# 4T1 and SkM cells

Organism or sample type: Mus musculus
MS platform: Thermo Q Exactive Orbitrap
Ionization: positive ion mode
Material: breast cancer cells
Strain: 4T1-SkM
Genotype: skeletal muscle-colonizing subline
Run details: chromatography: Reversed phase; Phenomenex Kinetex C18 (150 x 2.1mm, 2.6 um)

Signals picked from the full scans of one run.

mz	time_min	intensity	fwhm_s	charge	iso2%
358.295	1.93	2.5e4	3	-	-
165.128	1.93	2.3e4	2	-	-
295.152	1.93	1.7e4	2	-	-
266.172	1.93	4.2e5	1	-	-
350.290	1.93	2.6e5	2	1	-
198.185	1.93	1.8e5	1	-	-
498.282	1.93	1.5e5	1	-	-
390.248	1.93	1.2e5	2	-	-
180.175	1.93	1.0e5	1	-	-
110.522	1.93	9.7e4	3	-	-
300.289	1.93	5.8e4	2	-	-
394.316	1.93	5.8e4	2	-	-
214.122	1.93	5.6e4	1	-	-
362.217	1.93	5.2e4	2	-	-
348.274	1.93	4.7e4	1	-	-
181.159	1.93	4.7e4	2	-	-
213.112	1.93	4.5e4	2	-	-
327.180	1.93	4.4e4	2	-	-
163.148	1.93	4.3e4	2	-	-
397.324	1.93	3.6e4	7	-	-
117.139	1.93	3.5e4	9	-	-
83.041	1.93	3.2e4	1	-	-
225.148	1.93	3.0e4	5	-	-
124.112	1.93	2.9e4	3	-	-
300.217	1.93	2.6e4	6	-	-
281.247	1.93	2.5e4	4	-	-
374.254	1.93	2.5e4	4	-	-
269.211	1.93	2.3e4	5	-	-
332.279	1.93	2.3e4	5	-	-
69.070	1.93	2.0e4	3	-	-
402.248	1.93	2.0e4	2	-	-
133.105	1.93	1.7e4	6	-	-
283.190	1.93	1.5e4	3	-	-
95.060	1.94	1.8e5	11	-	-
731.606	1.94	8.5e4	8	-	-
392.300	1.94	4.6e4	8	-	-
155.143	1.94	4.5e4	9	-	-
304.300	1.94	3.4e4	6	-	-
258.279	1.94	2.7e4	4	-	-
265.216	1.94	2.6e4	1	-	-
368.425	1.94	2.5e4	6	-	-
92.037	1.94	2.3e4	4	-	-
102.074	1.94	2.1e4	4	-	-
195.123	1.94	1.8e4	3	-	-
370.258	1.94	1.0e5	2	-	-
431.206	1.94	7.8e4	3	-	-
375.214	1.94	4.8e4	1	-	-
334.222	1.94	4.7e4	4	-	-
83.123	1.94	2.7e4	4	-	-
82.998	1.94	2.3e4	3	-	-
242.284	1.94	2.1e4	4	-	-
334.295	1.95	2.3e5	2	1	-
302.196	1.95	1.3e5	2	-	-
319.226	1.95	7.9e4	3	-	-
528.364	1.95	7.9e4	1	-	-
338.253	1.95	7.1e4	1	-	-
293.195	1.95	6.1e4	1	-	-
315.178	1.95	5.4e4	1	-	-
310.222	1.95	4.5e4	1	-	-
288.253	1.95	4.2e4	2	-	-
260.222	1.95	3.9e4	4	-	-
378.321	1.95	2.8e4	2	-	-
94.065	1.95	2.1e4	2	-	-
445.185	1.95	2.0e4	3	-	-
113.060	1.95	1.7e4	3	-	-
328.247	1.95	1.6e4	3	-	-
766.537	1.95	1.5e4	6	-	-
139.075	1.95	1.5e4	2	-	-
717.068	1.95	1.3e4	2	-	-
107.085	1.95	1.9e4	2	-	-
158.190	1.96	7.2e4	2	-	-
448.232	1.96	6.2e4	3	-	-
141.127	1.96	1.6e4	2	-	-
83.022	1.96	1.6e4	2	-	-
735.572	1.97	1.5e5	10	1	-
476.264	1.97	1.3e5	2	1	-
276.217	1.97	1.3e5	2	-	-
787.604	1.97	1.1e5	8	-	-
364.269	1.97	1.1e5	1	-	-
151.112	1.97	9.4e4	2	-	-
133.101	1.97	7.3e4	2	-	-
474.269	1.97	5.5e4	2	-	-
372.274	1.97	5.1e4	3	-	-
407.345	1.97	4.5e4	6	-	-
534.282	1.97	4.4e4	1	-	-
191.104	1.97	4.3e4	1	-	-
732.609	1.97	4.2e4	9	-	-
789.618	1.97	3.6e4	9	-	-
244.227	1.97	3.1e4	2	-	-
398.290	1.97	2.8e4	2	-	-
98.013	1.97	2.6e4	1	-	-
327.271	1.97	2.5e4	8	-	-
344.243	1.97	2.3e4	4	-	-
404.264	1.97	2.2e4	3	-	-
336.237	1.97	2.2e4	3	-	-
400.305	1.97	2.1e4	2	-	-
186.149	1.97	2.0e4	1	-	-
111.080	1.97	1.9e4	3	-	-
83.098	1.97	1.8e4	3	-	-
268.263	1.97	1.7e4	4	-	-
500.277	1.97	1.7e4	3	-	-
787.666	1.97	1.7e4	4	-	-
221.994	1.97	1.6e4	3	-	-
740.522	1.97	1.6e4	6	-	-
258.170	1.97	1.5e4	3	-	-
314.232	1.97	1.4e4	4	-	-
158.964	1.97	1.3e4	3	-	-
650.438	1.97	1.2e4	4	-	-
332.331	1.97	1.2e4	3	-	-
167.143	1.97	1.1e4	4	-	-
407.756	1.97	1.0e4	5	-	-
214.180	1.97	2.5e5	2	1	-
169.122	1.97	7.8e4	2	-	-
259.238	1.97	7.1e4	2	-	-
90.977	1.97	6.3e4	13	-	-
320.243	1.97	3.9e4	2	-	-
99.080	1.97	3.2e4	8	-	-
558.282	1.97	1.6e4	2	-	-
293.211	1.97	1.6e4	3	-	-
253.179	1.97	1.3e4	2	-	-
718.573	1.97	1.1e4	5	-	-
227.164	1.98	5.6e4	2	-	-
258.206	1.98	3.5e4	3	-	-
236.162	1.98	2.9e4	1	-	-
83.086	1.98	1.9e4	2	-	-
130.035	1.98	1.8e4	4	-	-
119.090	1.98	7.4e3	2	-	-
295.226	1.98	1.3e5	2	-	-
144.138	1.98	1.1e5	2	-	-
813.684	1.98	8.0e4	9	1	24
317.196	1.98	4.3e4	1	-	-
447.201	1.98	2.4e4	2	-	-
362.253	1.98	2.0e4	2	-	-
361.237	1.98	1.3e4	3	-	-
230.175	1.98	1.2e4	3	-	-
829.715	1.98	1.0e4	2	-	-
838.630	1.98	9.9e3	4	-	-
212.986	1.98	8.4e3	4	-	-
733.612	1.98	7.2e3	4	-	-
331.248	1.99	3.6e5	1	1	-
322.186	1.99	3.3e5	1	-	-
734.569	1.99	2.7e5	10	-	-
786.601	1.99	2.0e5	9	-	-
277.128	1.99	9.6e4	1	-	-
353.230	1.99	9.4e4	2	1	-
313.237	1.99	9.1e4	1	-	-
788.614	1.99	7.4e4	9	-	-
376.306	1.99	6.8e4	2	-	-
344.316	1.99	5.1e4	6	-	-
350.217	1.99	5.0e4	1	-	-
348.275	1.99	2.9e4	1	-	-
434.275	1.99	2.9e4	1	-	-
744.589	1.99	2.5e4	4	1	-
399.237	1.99	1.9e4	1	-	-
446.217	1.99	1.4e4	3	-	-
756.550	1.99	1.3e4	5	-	-
354.318	1.99	1.2e4	4	-	-
796.620	1.99	7.7e3	3	-	-
357.803	1.99	6.8e3	2	-	-
814.628	1.99	6.6e3	3	-	-
327.180	1.99	6.4e3	3	-	-
163.112	2.00	5.1e4	1	-	-
186.091	2.00	1.5e4	2	-	-
150.091	2.00	9.5e3	4	-	-
363.253	2.00	2.9e4	2	-	-
199.169	2.00	1.7e4	4	-	-
345.242	2.00	1.7e4	2	-	-
215.164	2.00	1.4e4	5	-	-
132.066	2.00	8.7e3	3	-	-
149.023	2.01	1.8e5	2	-	-
223.096	2.01	1.0e5	2	-	-
136.022	2.01	7.7e4	2	-	-
190.050	2.01	3.7e4	2	-	-
746.604	2.01	3.6e4	8	-	-
225.196	2.01	3.4e4	2	-	-
239.118	2.01	3.4e4	2	-	-
316.248	2.01	2.8e4	3	-	-
346.249	2.01	2.3e4	3	-	-
542.288	2.01	2.2e4	2	-	-
255.122	2.01	1.6e4	2	-	-
271.190	2.01	1.6e4	2	-	-
398.290	2.01	1.4e4	2	-	-
83.081	2.01	1.4e4	2	-	-
366.808	2.01	9.0e3	3	-	-
163.075	2.02	9.7e4	2	-	-
431.094	2.02	6.1e4	1	-	-
284.185	2.02	3.5e4	2	-	-
223.169	2.02	3.2e4	3	-	-
429.190	2.02	2.5e4	3	-	-
271.144	2.02	1.7e4	3	-	-
184.170	2.02	1.4e4	2	-	-
774.542	2.02	1.3e4	5	-	-
344.269	2.02	7.2e3	6	-	-
84.057	2.02	2.7e5	2	-	-
273.253	2.02	2.4e5	2	1	-
261.109	2.02	9.1e4	2	-	-
239.127	2.02	9.0e4	2	-	-
273.091	2.02	6.3e4	2	-	-
272.222	2.02	5.9e4	2	-	-
269.201	2.02	2.8e4	2	-	-
524.371	2.02	2.6e4	7	1	-
748.527	2.02	2.6e4	8	-	-
475.325	2.02	1.8e4	3	-	-
210.185	2.02	1.7e4	1	-	-
108.081	2.02	1.3e4	3	-	-
95.085	2.02	1.2e4	2	-	-
440.277	2.02	1.1e4	2	-	-
232.190	2.02	7.7e3	3	-	-
816.701	2.02	7.7e3	2	-	-
757.554	2.02	7.5e3	2	-	-
89.107	2.02	6.2e3	4	-	-
424.246	2.02	5.6e3	2	-	-
741.524	2.02	5.0e3	4	-	-
250.177	2.03	1.6e5	2	1	-
211.169	2.03	5.4e4	2	-	-
448.245	2.03	5.0e4	2	1	-
193.159	2.03	4.7e4	2	-	-
229.180	2.03	3.2e4	2	-	-
175.148	2.03	2.6e4	2	-	-
152.047	2.03	6.6e3	4	-	-
309.205	2.03	5.2e3	5	-	-
260.222	2.03	1.5e5	2	-	-
304.248	2.03	9.2e4	2	-	-
255.159	2.03	8.0e4	2	-	-
202.180	2.03	2.2e4	2	-	-
272.185	2.03	1.6e4	2	-	-
106.950	2.03	1.4e4	3	-	-
474.269	2.03	1.3e4	2	-	-
173.078	2.03	8.3e3	6	-	-
479.224	2.03	7.6e3	2	-	-
279.232	2.03	7.3e3	4	-	-
328.248	2.03	7.2e3	2	-	-
233.078	2.03	6.9e3	6	-	-
104.107	2.04	2.5e5	2	-	-
387.180	2.04	1.4e5	1	-	-
506.274	2.04	5.5e4	1	-	-
409.162	2.04	5.4e4	1	-	-
297.133	2.04	5.3e4	4	1	-
489.248	2.04	3.9e4	1	-	-
217.105	2.04	2.8e4	7	-	-
246.206	2.04	1.8e4	1	-	-
453.188	2.04	1.3e4	4	-	-
105.070	2.04	9.6e3	3	-	-
96.922	2.04	9.1e3	2	-	-
381.311	2.04	8.3e3	2	-	-
74.071	2.04	4.5e3	3	-	-
331.248	2.05	8.2e4	2	1	-
279.093	2.05	5.2e4	1	-	-
195.174	2.05	2.4e4	1	-	-
353.230	2.05	2.2e4	2	-	-
170.154	2.05	1.4e4	2	-	-
283.190	2.05	5.9e3	2	-	-
119.085	2.06	4.3e5	1	1	-
299.149	2.06	3.2e5	2	1	-
531.273	2.06	3.1e5	1	1	-
281.138	2.06	2.2e5	1	1	-
135.080	2.06	2.1e5	2	1	-
165.076	2.06	9.4e4	2	-	-
119.083	2.06	6.6e4	2	1	-
852.401	2.06	4.8e4	1	-	-
397.201	2.06	4.7e4	1	-	-
295.117	2.06	3.7e4	1	1	-
276.095	2.06	1.5e4	2	-	-
216.196	2.06	1.5e4	3	-	-
129.054	2.06	1.4e4	2	-	-
442.170	2.06	1.3e4	3	2	-
176.107	2.06	1.2e4	1	-	-
443.171	2.06	1.2e4	1	2	-
147.065	2.06	1.2e4	1	-	-
505.180	2.06	1.1e4	2	-	-
255.582	2.06	9.9e3	1	-	-
268.109	2.06	7.7e3	3	-	-
297.609	2.06	6.9e3	3	-	-
413.196	2.06	6.9e3	2	-	-
256.582	2.06	6.1e3	3	-	-
277.597	2.06	6.1e3	4	-	-
278.094	2.06	5.6e3	3	-	-
444.671	2.06	4.4e3	3	-	-
69.032	2.06	4.1e3	3	-	-
556.139	2.06	4.1e3	3	-	-
271.872	2.06	3.2e3	3	-	-
868.374	2.07	1.4e4	4	-	-
192.138	2.07	1.3e4	2	-	-
301.200	2.07	6.1e3	2	-	-
144.081	2.07	2.7e3	3	-	-
431.206	2.07	5.9e4	2	-	-
311.185	2.07	3.7e4	2	-	-
448.233	2.07	1.8e4	2	-	-
225.196	2.08	1.6e4	2	-	-
198.185	2.08	1.4e4	2	-	-
242.211	2.08	1.1e4	2	-	-
193.122	2.08	4.9e3	2	-	-
774.599	2.08	3.3e3	4	-	-
253.179	2.08	2.1e3	7	-	-
85.076	2.08	2.1e3	6	-	-
304.248	2.09	1.2e4	2	-	-
398.203	2.09	1.0e4	3	-	-
91.054	2.09	8.2e3	3	-	-
263.127	2.09	7.7e3	3	-	-
276.597	2.09	7.2e3	3	-	-
166.079	2.09	4.5e3	4	-	-
869.374	2.09	4.4e3	3	-	-
330.228	2.09	3.2e3	4	-	-
224.020	2.09	2.9e3	3	-	-
117.070	2.09	2.3e3	3	-	-
531.273	2.10	3.4e5	2	1	7
453.167	2.10	2.4e5	4	1	5
851.397	2.10	1.2e5	2	1	14
488.300	2.10	3.6e4	4	1	-
439.199	2.10	2.6e4	4	1	-
867.370	2.10	2.2e4	2	-	-
211.169	2.10	1.5e4	2	-	-
132.081	2.10	1.4e4	2	-	-
518.311	2.10	1.3e4	2	1	-
497.125	2.10	1.1e4	4	-	-
502.279	2.10	8.8e3	4	-	-
171.138	2.10	7.9e3	3	-	-
265.104	2.10	7.2e3	2	-	-
381.063	2.10	6.8e3	2	-	-
255.195	2.10	4.6e3	2	-	-
277.200	2.10	3.8e3	2	-	-
298.246	2.10	3.4e3	4	-	-
277.143	2.10	3.0e3	2	-	-
173.201	2.10	2.4e3	4	-	-
227.200	2.11	5.3e3	3	-	-
89.079	2.11	2.3e3	12	-	-
172.170	2.12	2.2e5	2	1	-
315.217	2.12	3.8e4	2	-	-
84.057	2.12	3.4e4	6	-	-
196.170	2.13	7.8e3	2	-	-
297.076	2.13	7.1e3	2	-	-
477.180	2.13	7.2e4	2	-	-
80.948	2.13	1.1e4	10	-	-
346.259	2.13	3.2e3	5	-	-
191.179	2.13	2.1e3	4	-	-
256.227	2.14	3.2e4	2	-	-
474.248	2.14	9.5e3	2	-	-
457.222	2.14	8.4e3	2	-	-
502.279	2.14	7.6e3	3	1	-
209.190	2.14	5.4e3	4	-	-
183.174	2.14	2.8e3	5	-	-
351.215	2.14	2.2e3	4	-	-
134.096	2.14	2.2e3	10	-	-
128.143	2.14	2.0e3	15	-	-
263.200	2.15	1.0e4	3	-	-
233.111	2.15	8.1e3	4	-	-
330.264	2.15	7.1e3	3	-	-
251.201	2.15	3.1e3	4	-	-
323.162	2.15	2.5e3	2	-	-
282.251	2.15	2.4e3	6	-	-
523.222	2.15	2.1e3	3	-	-
307.188	2.16	2.5e4	2	-	-
110.020	2.16	2.5e4	8	-	-
302.232	2.16	2.3e4	3	-	-
285.206	2.16	1.2e4	3	-	-
377.268	2.16	6.4e3	2	-	-
329.231	2.16	5.1e3	4	-	-
104.024	2.16	2.4e3	7	-	-
315.253	2.16	1.9e3	4	-	-
288.253	2.17	4.0e5	2	1	-
332.279	2.17	2.1e5	2	1	-
354.262	2.17	3.7e4	2	-	-
376.306	2.17	2.6e4	2	-	-
367.332	2.17	2.1e4	2	-	-
310.235	2.17	1.4e4	2	-	-
179.093	2.17	1.4e4	3	-	-
281.081	2.17	9.1e3	3	-	-
398.288	2.17	5.9e3	2	-	-
227.064	2.17	4.9e3	2	-	-
270.242	2.17	4.2e3	2	-	-
314.269	2.17	3.5e3	6	-	-
335.198	2.17	3.3e3	4	-	-
217.162	2.17	3.0e3	4	-	-
327.253	2.17	2.8e3	3	-	-
116.053	2.17	2.3e3	4	-	-
284.331	2.17	2.0e3	14	-	-
230.211	2.18	1.6e4	4	-	-
299.258	2.18	9.6e3	2	-	-
279.159	2.18	8.4e3	2	-	-
227.201	2.18	6.5e3	3	-	-
198.004	2.18	3.7e3	3	-	-
260.222	2.18	2.0e3	4	-	-
209.154	2.18	2.1e4	2	-	-
274.237	2.18	9.1e3	2	-	-
281.211	2.18	3.7e3	2	-	-
212.201	2.18	3.4e3	4	-	-
169.170	2.18	2.6e3	6	-	-
349.178	2.18	2.0e3	5	-	-
182.009	2.19	1.5e4	2	-	-
343.295	2.19	1.0e4	11	-	-
180.081	2.19	6.6e3	2	-	-
174.128	2.19	4.6e3	3	-	-
500.277	2.20	9.3e4	4	1	-
244.227	2.20	9.1e4	2	-	-
283.020	2.20	1.5e4	2	-	-
186.185	2.20	1.4e4	5	-	-
522.259	2.20	8.7e3	4	1	-
315.195	2.20	4.4e3	3	-	-
741.525	2.20	2.1e3	3	-	-
457.276	2.20	2.0e3	9	-	-
